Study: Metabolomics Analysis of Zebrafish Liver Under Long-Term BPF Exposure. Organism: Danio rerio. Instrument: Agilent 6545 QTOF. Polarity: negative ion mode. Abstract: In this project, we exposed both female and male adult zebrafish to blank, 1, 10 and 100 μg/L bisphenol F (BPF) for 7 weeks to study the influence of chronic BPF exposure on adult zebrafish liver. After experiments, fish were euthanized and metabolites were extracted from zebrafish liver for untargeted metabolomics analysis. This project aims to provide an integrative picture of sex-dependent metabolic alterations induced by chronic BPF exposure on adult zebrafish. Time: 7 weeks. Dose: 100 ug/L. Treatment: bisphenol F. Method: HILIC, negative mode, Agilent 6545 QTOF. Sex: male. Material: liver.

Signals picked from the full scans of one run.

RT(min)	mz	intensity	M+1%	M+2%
5.66	179.1	1.2e4	6	-
5.66	359.1	3.0e3	11	-
5.66	161.0	2.3e3	-	-
5.66	71.0	2.0e3	-	-
5.66	113.0	2.0e3	-	-
5.66	101.0	1.8e3	-	-
5.66	784.2	1.4e3	29	-
5.66	116.9	1.3e3	-	-
5.66	175.0	9.5e2	-	-
5.66	283.0	7.6e2	-	-
5.66	215.1	4.8e2	-	-
5.66	242.1	4.6e2	-	-
5.66	85.0	4.2e2	-	-
5.66	245.1	4.1e2	-	-
5.68	89.0	8.6e3	-	-
5.68	215.0	3.6e3	-	-
5.68	361.0	1.1e3	-	-
5.68	83.0	7.5e2	-	-
5.68	149.0	5.5e2	-	-
5.68	547.2	4.0e2	-	-
5.69	195.1	4.9e3	8	-
5.69	349.2	5.9e2	-	-
5.71	119.0	5.1e3	-	-
5.71	143.0	1.3e3	-	-
5.71	473.2	4.0e2	-	-
5.71	311.2	3.8e2	-	-
5.73	190.0	3.9e2	-	-
5.74	283.3	4.8e2	-	-
5.74	169.1	4.3e2	-	-
5.74	209.0	4.3e2	-	-
5.79	175.0	5.5e3	-	-
5.79	160.1	7.1e2	-	-
5.81	128.0	6.6e2	-	-
5.83	165.0	2.3e3	-	-
5.83	85.0	4.2e2	-	-
5.83	227.0	4.2e2	-	-
5.83	191.1	4.1e2	-	-
5.86	174.0	1.6e3	-	-
5.86	308.1	4.4e2	-	-
5.88	113.0	1.9e3	-	-
5.88	146.0	1.1e3	-	-
5.88	298.0	9.3e2	-	-
5.88	360.1	4.4e2	-	-
5.88	115.1	4.2e2	-	-
5.89	115.0	1.2e3	-	-
5.91	175.0	5.9e4	4	1
5.91	118.1	2.4e3	-	-
5.91	87.0	1.4e3	-	-
5.91	347.1	4.2e2	-	-
5.93	304.1	7.5e3	8	-
5.93	351.1	6.2e2	-	-
5.94	363.1	6.0e2	-	-
5.96	300.0	1.7e3	-	-
5.98	749.1	5.2e2	-	-
5.99	874.1	5.7e2	-	-
6.03	320.1	3.9e2	-	-
6.03	999.1	3.7e2	-	-
6.04	124.0	3.0e5	2	3
6.04	249.0	2.1e4	5	7
6.04	80.0	7.0e3	5	6
6.04	499.1	1.5e3	-	-
6.04	168.0	5.8e2	-	-
6.06	88.0	7.0e3	5	-
6.06	130.1	4.5e3	-	-
6.06	624.1	6.5e2	-	-
6.13	195.0	1.4e3	-	-
6.16	381.1	5.7e2	-	-
6.18	318.1	3.7e3	11	-
6.18	171.0	2.4e3	-	-
6.19	256.1	4.3e2	-	-
6.22	271.0	5.5e2	-	-
6.24	279.1	1.2e3	-	-
6.26	298.0	2.4e3	14	12
6.27	195.1	3.3e3	-	-
6.27	255.2	6.3e2	-	-
6.27	209.0	3.7e2	-	-
6.29	194.9	1.1e3	-	-
6.29	146.0	4.1e2	-	-
6.29	105.9	4.0e2	-	-
6.31	173.0	2.4e3	-	-
6.31	808.1	1.6e3	26	-
6.31	403.6	9.6e2	-	-
6.31	116.9	7.9e2	-	-
6.31	155.0	5.6e2	-	-
6.31	231.1	4.5e2	-	-
6.31	328.0	3.9e2	-	-
6.31	175.0	3.7e2	-	-
6.32	83.0	7.2e2	-	-
6.34	560.9	4.3e2	-	-
6.37	154.1	5.8e3	9	-
6.37	319.0	1.4e3	-	-
6.39	300.1	7.6e2	-	-
6.39	167.0	4.8e2	-	-
6.41	145.1	4.4e4	4	-
6.41	291.1	2.3e3	-	-
6.41	313.1	1.4e3	-	-
6.42	205.0	1.3e3	-	-
6.42	127.1	1.2e3	-	-
6.42	128.0	4.7e2	-	-
6.42	365.1	3.9e2	-	-
6.49	131.0	9.1e3	5	-
6.49	113.0	7.1e2	-	-
6.49	277.1	7.0e2	-	-
6.49	114.0	5.3e2	-	-
6.49	299.1	3.7e2	-	-
6.51	209.0	6.3e2	-	-
6.51	305.0	5.9e2	-	-
6.51	87.0	4.0e2	-	-
6.52	191.0	1.5e3	-	-
6.52	129.0	7.4e2	-	-
6.54	87.0	4.4e2	-	-
6.54	473.2	4.2e2	-	-
6.56	664.1	2.8e3	30	-
6.57	189.0	6.2e2	-	-
6.57	266.9	5.7e2	-	-
6.57	175.0	5.2e2	-	-
6.59	346.1	1.1e4	10	-
6.59	111.0	3.4e3	-	-
6.59	79.0	1.9e3	-	-
6.59	453.1	7.9e2	-	-
6.59	688.2	5.3e2	-	-
6.62	653.1	9.5e2	-	-
6.62	418.1	8.4e2	-	-
6.62	236.0	5.0e2	-	-
6.62	173.0	5.0e2	-	-
6.66	306.1	5.2e4	8	3
6.66	613.2	1.1e3	-	-
6.67	635.1	4.3e2	-	-
6.71	102.1	1.6e3	-	-
6.72	146.0	3.3e4	5	-
6.72	128.0	8.4e2	-	-
6.72	293.1	6.9e2	-	-
6.72	969.2	4.2e2	-	-
6.74	809.2	5.8e2	-	-
6.76	662.1	9.7e3	19	-
6.76	540.1	2.2e3	17	-
6.81	488.2	2.9e3	17	-
6.81	101.0	4.4e2	-	-
6.82	179.1	8.8e2	-	-
6.84	214.1	2.1e3	-	-
6.84	766.1	4.7e2	-	-
6.84	115.1	4.2e2	-	-
6.85	174.1	2.3e3	16	-
6.85	161.0	2.2e3	-	-
6.85	131.1	1.1e3	-	-
6.85	556.2	5.4e2	-	-
6.85	203.1	4.1e2	-	-
6.87	474.1	2.1e3	-	-
6.87	341.1	9.3e2	-	-
6.89	174.0	5.9e3	6	-
6.90	96.0	4.0e2	-	-
6.94	103.0	6.0e2	-	-
6.95	132.0	1.7e4	-	-
6.95	88.0	8.9e2	-	-
6.95	168.0	7.4e2	-	-
6.97	244.1	1.9e3	-	-
6.97	182.1	7.0e2	-	-
6.97	79.0	4.6e2	-	-
6.99	97.0	2.3e3	-	-
7.00	154.1	1.6e3	-	-
7.07	117.0	2.4e3	-	-
7.07	179.1	1.3e3	-	-
7.07	116.9	9.4e2	-	-
7.07	306.1	6.6e2	-	-
7.07	209.0	5.8e2	-	-
7.09	171.0	3.3e3	-	-
7.09	96.0	4.5e2	-	-
7.09	154.9	3.8e2	-	-
7.10	194.9	1.2e3	-	-
7.10	193.0	9.4e2	-	-
7.12	173.0	1.8e3	-	-
7.15	323.0	2.0e3	-	-
7.17	147.0	3.4e3	-	-
7.17	134.0	5.0e2	-	-
7.19	558.1	1.4e3	-	-
7.20	171.0	1.8e3	-	-
7.22	145.0	9.2e3	6	-
7.22	101.0	2.0e3	-	-
7.22	189.1	1.3e3	-	-
7.22	166.1	4.8e2	-	-
7.29	91.0	1.8e3	-	-
7.32	154.0	4.8e2	-	-
7.34	606.1	5.2e3	16	-
7.34	190.0	2.4e3	-	-
7.34	210.0	1.8e3	-	-
7.34	172.0	1.3e3	-	-
7.37	347.0	6.4e3	11	-
7.39	229.0	7.0e2	-	-
7.40	426.0	6.0e3	10	-
7.40	613.1	5.3e2	-	-
7.42	503.2	2.5e3	23	-
7.44	341.1	1.5e3	-	-
7.44	161.0	9.2e2	-	-
7.45	91.0	1.8e3	-	-
7.45	399.0	1.6e3	-	-
7.45	115.1	3.8e2	-	-
7.47	333.1	5.9e2	-	-
7.47	601.1	5.4e2	-	-
7.49	140.0	5.4e2	-	-
7.50	254.9	3.7e2	-	-
